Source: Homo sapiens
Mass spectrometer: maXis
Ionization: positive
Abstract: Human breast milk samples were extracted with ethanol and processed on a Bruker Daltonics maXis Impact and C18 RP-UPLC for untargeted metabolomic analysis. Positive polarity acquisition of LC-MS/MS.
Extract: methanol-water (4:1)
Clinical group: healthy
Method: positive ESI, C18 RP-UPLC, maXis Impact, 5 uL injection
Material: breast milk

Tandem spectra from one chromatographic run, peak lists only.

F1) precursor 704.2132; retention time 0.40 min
145.050   414 / 163.060   1256 / 272.066   293 / 325.113   603 / 353.092   490 / 362.097   3161 /
363.097   232 / 365.105   9999 / 366.110   620

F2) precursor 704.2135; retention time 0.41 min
145.050   423 / 163.060   1301 / 272.066   231 / 281.069   279 / 325.113   495 / 353.093   553 /
362.096   3198 / 363.100   337 / 365.105   9999 / 366.108   818

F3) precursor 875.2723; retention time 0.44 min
353.092   504 / 362.097   9999 / 363.099   859 / 364.092   330 / 533.156   1186 / 533.655   541 /
534.159   222

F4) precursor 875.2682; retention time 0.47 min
353.092   379 / 362.097   9999 / 363.097   541 / 533.154   1127 / 533.658   357

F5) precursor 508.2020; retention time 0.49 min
103.054   425 / 120.081   9999 / 121.085   967 / 131.051   345 / 138.055   291 / 149.059   528 /
166.086   7182 / 167.091   894 / 264.065   382 / 365.106   1680

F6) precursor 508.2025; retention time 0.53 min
103.053   733 / 120.080   9999 / 121.085   1041 / 138.055   406 / 166.086   6093 / 168.068   541 /
264.072   1183 / 284.244   396 / 347.087   357 / 365.110   3112

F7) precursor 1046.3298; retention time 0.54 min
163.060   638 / 325.112   953 / 343.124   542 / 362.096   9999 / 363.104   865 / 364.093   413 /
365.106   1305 / 533.154   3532 / 533.653   1861 / 534.155   355

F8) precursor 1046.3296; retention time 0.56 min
163.059   428 / 325.115   757 / 343.122   483 / 362.098   9999 / 363.101   685 / 365.104   2492 /
533.154   4145 / 533.656   1288 / 534.160   649 / 534.663   316

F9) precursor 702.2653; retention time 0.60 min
91.040   511 / 127.039   419 / 145.049   1218 / 163.060   3466 / 272.067   513 / 325.113   1215 /
353.094   2348 / 362.097   9999 / 363.099   721 / 365.108   1782

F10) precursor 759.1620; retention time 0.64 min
261.027   3640 / 279.037   4116 / 321.046   5556 / 393.079   1124 / 417.046   2575 / 435.056   4741 /
483.104   9999 / 543.113   1066 / 603.153   3393 / 604.152   1118

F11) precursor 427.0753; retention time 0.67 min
142.999   947 / 161.017   1413 / 170.997   1603 / 189.004   1142 / 200.051   1109 / 219.018   926 /
220.023   1291 / 237.027   1880 / 261.024   1974 / 279.038   9999

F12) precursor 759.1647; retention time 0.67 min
261.030   1898 / 279.038   3991 / 321.051   9999 / 365.104   3340 / 417.049   2668 / 435.056   4824 /
437.057   1407 / 483.107   8144 / 484.108   2331 / 603.138   2661

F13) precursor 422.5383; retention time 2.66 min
108.045   2383 / 122.059   1286 / 124.043   1108 / 124.088   2531 / 156.011   5956 / 186.033   3125 /
204.044   9999 / 238.103   1208 / 279.096   1562 / 302.069   2416

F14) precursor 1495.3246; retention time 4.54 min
263.177   4733 / 291.171   4514 / 293.189   5786 / 321.183   9999 / 501.309   2820 / 531.318   5917 /
1441.303   3420 / 1441.548   3535 / 1441.793   5209 / 1442.069   2971

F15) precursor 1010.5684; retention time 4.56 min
169.136   5258 / 197.130   8324 / 230.111   4782 / 280.166   5248 / 325.187   9999 / 396.223   6049 /
426.237   6752 / 622.388   5361 / 729.401   5756 / 862.479   6816

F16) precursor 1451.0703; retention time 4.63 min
277.192   8388 / 278.193   2438 / 305.187   9999 / 306.185   2253 / 515.320   5878 / 1437.053   3652 /
1437.312   5497 / 1437.558   5170 / 1437.812   5029 / 1438.060   3906

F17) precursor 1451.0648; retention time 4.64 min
164.109   2334 / 277.191   9452 / 305.185   9999 / 515.318   4995 / 516.328   2124 / 1437.302   4099 /
1437.551   4953 / 1437.796   4279 / 1438.084   2191 / 1438.312   1797

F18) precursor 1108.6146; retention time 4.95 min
226.118   9125 / 227.123   1557 / 230.110   2003 / 345.176   9999 / 393.284   1465 / 408.255   1393 /
436.254   3532 / 437.253   1393 / 555.311   3044 / 780.445   1816

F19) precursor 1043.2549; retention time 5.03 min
183.149   2646 / 211.147   4074 / 212.147   2074 / 217.133   2121 / 226.122   9999 / 323.179   2680 /
340.163   2380 / 354.173   3091 / 436.249   2566 / 453.253   2035

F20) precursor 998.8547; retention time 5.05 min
183.149   3071 / 198.124   2529 / 211.142   3042 / 226.120   9999 / 268.167   1748 / 323.173   2315 /
340.159   2113 / 408.258   1765 / 453.240   1847 / 716.360   1869

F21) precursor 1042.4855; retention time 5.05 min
159.089   1955 / 183.148   5419 / 211.147   4462 / 226.119   9999 / 323.169   2912 / 327.165   2783 /
410.237   2206 / 436.252   3774 / 453.246   2417 / 697.377   2120

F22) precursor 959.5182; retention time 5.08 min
183.148   8749 / 198.124   2568 / 200.141   2190 / 211.143   4892 / 226.118   9999 / 268.164   1899 /
323.171   2927 / 327.164   1952 / 354.178   2307 / 511.285   2077

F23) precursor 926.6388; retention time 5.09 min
110.073   2182 / 183.149   5087 / 211.142   3562 / 212.142   1990 / 226.118   9999 / 226.153   2605 /
323.172   2043 / 354.172   1732 / 511.283   1769 / 624.382   1745

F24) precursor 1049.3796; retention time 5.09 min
169.134   2763 / 183.148   4187 / 198.121   1968 / 200.103   2285 / 211.144   3737 / 226.117   9999 /
309.156   1920 / 327.167   2524 / 354.180   2112 / 624.377   2219

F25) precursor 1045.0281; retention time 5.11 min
183.147   2851 / 198.122   2380 / 211.142   5361 / 226.117   9999 / 226.154   2617 / 323.170   2837 /
354.178   2359 / 436.254   2365 / 624.369   2544 / 625.370   2380

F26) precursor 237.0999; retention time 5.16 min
133.064   602 / 167.014   501 / 179.020   549 / 201.083   684 / 202.086   530 / 219.090   2331 /
220.092   790 / 221.090   539 / 225.856   592 / 237.102   9999

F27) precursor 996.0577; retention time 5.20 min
183.148   4331 / 211.145   5063 / 226.118   9999 / 268.130   2368 / 286.138   2125 / 323.168   2109 /
354.175   2705 / 436.254   2580 / 598.302   2129 / 624.367   2846

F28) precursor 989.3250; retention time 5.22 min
183.149   3947 / 211.143   2463 / 226.119   9999 / 226.157   2373 / 227.123   1799 / 323.174   1872 /
388.159   1659 / 437.250   1564 / 507.226   2278 / 624.389   1805

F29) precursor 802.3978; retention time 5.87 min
107.085   530 / 220.037   3205 / 250.048   417 / 268.059   953 / 337.274   9999 / 338.279   3061 /
431.108   414 / 556.302   923 / 557.308   592 / 586.314   411

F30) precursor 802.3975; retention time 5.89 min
220.038   2275 / 221.036   687 / 337.272   9999 / 338.279   1130 / 420.408   436 / 430.108   530 /
478.287   486 / 524.320   433 / 530.396   681 / 556.307   2027

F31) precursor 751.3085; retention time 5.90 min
169.032   495 / 335.126   604 / 387.960   515 / 437.191   9999 / 437.249   1199 / 438.200   3772 /
439.201   754 / 501.514   724 / 642.990   600 / 651.095   530

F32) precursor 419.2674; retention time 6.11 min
211.101   1250 / 229.111   1307 / 247.121   6205 / 248.124   774 / 249.128   210 / 265.132   9999 /
266.135   668 / 283.142   1160

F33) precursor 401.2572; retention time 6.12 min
211.098   1231 / 229.112   1886 / 247.122   6288 / 248.123   501 / 249.157   395 / 265.132   9999 /
266.136   1119 / 283.144   818

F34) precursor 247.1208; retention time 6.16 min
122.084   1411 / 131.139   1531 / 143.000   1827 / 159.090   2065 / 190.961   1931 / 198.995   1709 /
205.070   2749 / 211.099   3715 / 229.112   4531 / 247.121   9999

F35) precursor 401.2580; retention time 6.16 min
211.099   2121 / 229.110   1019 / 230.112   644 / 247.123   8754 / 249.155   1400 / 265.132   9999 /
266.132   878 / 283.139   1556 / 309.173   781 / 385.276   659

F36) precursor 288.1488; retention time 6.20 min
131.001   1200 / 211.100   2010 / 218.100   934 / 229.110   1957 / 233.068   1424 / 247.123   5253 /
248.123   1302 / 265.132   9999 / 266.136   4553 / 283.142   2181

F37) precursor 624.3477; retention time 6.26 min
331.954   314 / 337.272   294 / 413.979   351 / 475.993   267 / 477.989   626 / 540.005   1664 /
541.001   209 / 558.019   345 / 622.029   9999

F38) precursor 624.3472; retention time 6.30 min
337.273   535 / 393.973   393 / 413.978   215 / 415.974   224 / 455.988   334 / 475.994   259 /
477.988   852 / 540.006   1335 / 558.016   453 / 622.029   9999

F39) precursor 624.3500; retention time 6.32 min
172.096   272 / 337.272   1070 / 338.275   261 / 393.971   352 / 455.988   381 / 477.989   619 /
540.006   1363 / 558.014   468 / 570.319   527 / 622.028   9999

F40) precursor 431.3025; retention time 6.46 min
131.002   2912 / 149.012   4594 / 167.024   6010 / 223.049   9345 / 257.142   2741 / 275.154   9999 /
293.163   3884 / 294.195   3554 / 331.178   8046 / 349.189   8207

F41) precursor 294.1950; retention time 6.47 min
95.088   993 / 131.001   4467 / 149.012   3425 / 167.024   3208 / 185.034   998 / 223.052   1701 /
239.131   1586 / 257.143   3008 / 275.152   9999 / 276.159   1683

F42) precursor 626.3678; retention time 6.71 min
172.097   1564 / 234.055   1002 / 285.121   766 / 339.290   2208 / 351.177   1506 / 541.015   2042 /
572.347   1493 / 622.026   849 / 623.033   9999 / 624.030   2418

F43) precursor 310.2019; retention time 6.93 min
121.103   877 / 149.011   829 / 205.015   823 / 219.178   1808 / 238.879   843 / 239.128   1672 /
257.141   2373 / 257.178   864 / 275.152   9999 / 293.165   5092

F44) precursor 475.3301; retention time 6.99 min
239.131   975 / 257.145   1628 / 275.152   9999 / 276.158   964 / 293.165   3835 / 294.166   621 /
295.164   360 / 298.170   276 / 311.175   495 / 457.318   281

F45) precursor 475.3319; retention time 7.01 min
239.134   1407 / 240.133   407 / 257.142   2145 / 258.146   307 / 275.153   9999 / 276.157   1642 /
277.163   312 / 293.164   4946 / 316.186   381 / 475.330   456

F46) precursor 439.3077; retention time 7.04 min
201.183   431 / 239.135   697 / 240.133   334 / 245.155   254 / 257.143   2539 / 275.153   9999 /
276.160   1688 / 293.164   4458 / 294.173   665 / 311.179   371

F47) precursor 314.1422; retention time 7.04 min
105.031   594 / 147.122   556 / 239.135   942 / 257.143   2458 / 271.100   866 / 275.153   9999 /
276.156   1734 / 291.126   758 / 293.164   3654 / 311.171   855

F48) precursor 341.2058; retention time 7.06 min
118.968   972 / 148.964   952 / 170.994   1384 / 239.131   1614 / 257.140   1006 / 275.151   9999 /
276.177   857 / 293.165   2619 / 294.165   1533 / 341.207   3147

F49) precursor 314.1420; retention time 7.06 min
239.134   2182 / 257.143   2898 / 258.140   803 / 269.090   823 / 275.155   9999 / 276.155   961 /
293.162   3752 / 294.168   871 / 297.154   617 / 311.177   928

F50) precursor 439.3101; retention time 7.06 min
109.103   350 / 201.183   415 / 239.132   1980 / 257.142   2629 / 275.153   9999 / 276.159   746 /
279.146   415 / 293.094   345 / 293.164   4462 / 294.178   858

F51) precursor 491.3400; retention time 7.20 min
265.147   1537 / 266.153   480 / 281.142   221 / 281.172   207 / 283.157   4619 / 284.161   675 /
301.168   9999 / 301.274   268 / 302.174   1330 / 303.182   456

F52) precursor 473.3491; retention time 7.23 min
112.029   3144 / 131.002   2295 / 167.024   3545 / 217.128   3942 / 223.049   6489 / 285.176   2927 /
303.185   9999 / 322.228   6630 / 359.209   5556 / 377.220   4399

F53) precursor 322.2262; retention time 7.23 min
109.100   1003 / 131.001   2168 / 149.013   4873 / 167.023   3757 / 223.052   1678 / 267.161   2452 /
285.177   3369 / 285.242   751 / 303.185   9999 / 304.190   1606

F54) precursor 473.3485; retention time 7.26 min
149.015   1368 / 167.019   2136 / 217.127   3320 / 223.049   4316 / 267.165   1443 / 285.175   2583 /
303.183   9999 / 322.227   2756 / 359.211   3525 / 377.221   2700

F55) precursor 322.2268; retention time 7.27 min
131.001   2863 / 149.010   2148 / 167.021   6103 / 195.072   947 / 223.047   1824 / 267.164   3593 /
285.177   3235 / 285.243   1144 / 303.186   9999 / 304.190   2259

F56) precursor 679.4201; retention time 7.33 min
285.170   2063 / 303.185   9999 / 321.197   1848 / 341.201   1655 / 359.209   3657 / 360.217   1167 /
377.218   2658 / 395.183   1537 / 569.405   2539 / 587.430   1286

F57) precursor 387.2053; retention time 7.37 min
169.052   755 / 188.909   768 / 225.041   1027 / 267.165   958 / 285.173   1474 / 303.186   9999 /
321.201   1565 / 326.243   964 / 341.198   1069 / 344.969   748

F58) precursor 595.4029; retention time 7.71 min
317.179   7963 / 318.184   1527 / 335.189   9999 / 336.192   1855 / 337.200   201

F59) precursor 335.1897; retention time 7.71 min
131.001   1242 / 140.985   1128 / 148.988   1279 / 155.002   1230 / 170.998   1791 / 174.989   2922 /
189.005   4248 / 317.181   9999 / 318.185   2291 / 335.189   8847

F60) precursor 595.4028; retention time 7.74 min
301.200   201 / 317.179   6703 / 318.186   847 / 335.190   9999 / 336.192   1600 / 337.164   287 /
337.196   313

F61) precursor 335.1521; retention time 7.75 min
140.986   1528 / 143.002   1565 / 157.014   1042 / 167.001   1101 / 172.989   1151 / 174.991   1992 /
191.035   1064 / 317.178   9999 / 318.175   1051 / 333.149   1388

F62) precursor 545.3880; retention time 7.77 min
140.068   676 / 173.024   316 / 301.204   319 / 317.179   5556 / 318.180   1468 / 320.179   347 /
335.190   9999 / 336.194   1330 / 337.198   420 / 353.197   559

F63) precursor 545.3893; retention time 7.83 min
120.968   578 / 185.053   642 / 301.207   726 / 317.182   4921 / 318.188   1047 / 335.191   9999 /
336.192   1299 / 353.055   529 / 353.210   805 / 383.191   657

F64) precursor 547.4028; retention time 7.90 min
293.179   2073 / 294.183   334 / 311.190   9096 / 312.195   1138 / 329.200   9999 / 330.207   1114 /
331.208   368

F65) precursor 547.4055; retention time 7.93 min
140.067   342 / 254.200   313 / 263.053   294 / 293.178   2827 / 294.186   297 / 311.188   9999 /
312.192   1711 / 329.200   7250 / 329.261   292 / 330.201   1175

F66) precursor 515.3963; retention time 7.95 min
223.049   6581 / 231.145   4174 / 313.207   3408 / 313.273   3493 / 331.216   9999 / 332.223   2279 /
350.257   6928 / 350.766   2270 / 387.244   4938 / 405.256   4314

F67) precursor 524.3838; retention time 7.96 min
233.032   2181 / 239.237   2688 / 241.022   2661 / 313.275   5737 / 314.171   2189 / 347.183   2141 /
387.205   2607 / 403.216   4802 / 405.214   9999 / 407.209   3877

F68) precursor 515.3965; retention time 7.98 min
112.027   2702 / 131.002   2871 / 223.047   9999 / 231.145   5458 / 313.203   2976 / 331.216   9955 /
349.225   2663 / 350.260   7865 / 350.758   3174 / 387.243   4113

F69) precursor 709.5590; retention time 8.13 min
184.075   922 / 337.165   446 / 353.268   3855 / 354.272   636 / 379.282   9999 / 380.284   1830

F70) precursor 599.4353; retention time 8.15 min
319.195   3076 / 320.198   435 / 337.205   9999 / 338.207   1958 / 339.223   560 / 355.215   1820 /
356.223   397

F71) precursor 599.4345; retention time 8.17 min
319.197   2578 / 320.195   658 / 337.205   9999 / 338.206   1778 / 355.214   2495 / 356.217   653

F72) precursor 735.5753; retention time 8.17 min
184.074   3806 / 185.078   307 / 379.282   9999 / 380.288   2737 / 381.294   295

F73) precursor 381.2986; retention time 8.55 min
157.014   2293 / 170.995   4704 / 174.990   6469 / 176.983   2251 / 185.011   7128 / 187.006   2239 /
189.006   9999 / 191.000   2131 / 195.069   2676 / 203.022   4450

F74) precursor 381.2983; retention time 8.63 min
131.001   5161 / 149.010   4838 / 174.992   8080 / 181.053   5063 / 185.012   7304 / 189.006   9999 /
191.002   4729 / 199.027   4650 / 203.021   6132 / 381.299   3874

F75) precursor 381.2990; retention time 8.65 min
131.001   4521 / 140.984   3689 / 149.011   3942 / 170.994   5790 / 174.991   9999 / 181.049   2815 /
185.011   7187 / 189.007   8539 / 191.002   2871 / 199.026   2856

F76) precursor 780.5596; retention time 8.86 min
146.983   1050 / 184.075   9999 / 185.078   458 / 387.286   495 / 389.301   567 / 577.533   543 /
597.490   1376 / 721.484   507 / 722.484   525 / 780.550   1243

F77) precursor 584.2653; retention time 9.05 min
224.106   440 / 225.110   366 / 239.118   443 / 271.108   575 / 275.192   338 / 286.132   1799 /
297.119   338 / 299.140   9999 / 300.143   1295 / 584.268   461

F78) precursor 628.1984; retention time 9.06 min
223.064   4050 / 225.045   1727 / 285.011   2502 / 299.065   6396 / 300.067   1937 / 303.024   1766 /
341.021   1503 / 355.070   9999 / 356.067   3435 / 359.036   1776

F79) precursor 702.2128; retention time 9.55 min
167.056   2524 / 184.075   4128 / 223.063   6943 / 225.045   2973 / 285.008   4384 / 299.064   9999 /
355.070   9643 / 356.073   2917 / 359.025   7070 / 429.088   2766

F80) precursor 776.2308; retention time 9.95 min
223.064   3239 / 225.045   2846 / 285.009   3195 / 299.065   5214 / 355.071   9999 / 356.073   2707 /
357.065   3017 / 359.031   3601 / 371.102   3850 / 429.089   3149

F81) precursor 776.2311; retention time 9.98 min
167.053   2435 / 223.067   2396 / 224.067   1400 / 299.064   4309 / 355.072   9999 / 356.076   3635 /
359.028   3349 / 360.027   1576 / 371.100   1878 / 429.086   2568

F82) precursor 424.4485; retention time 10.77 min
91.058   733 / 117.960   626 / 142.976   590 / 200.200   1210 / 228.232   1340 / 256.261   1037 /
284.292   822 / 312.336   626 / 333.823   578 / 424.447   9999
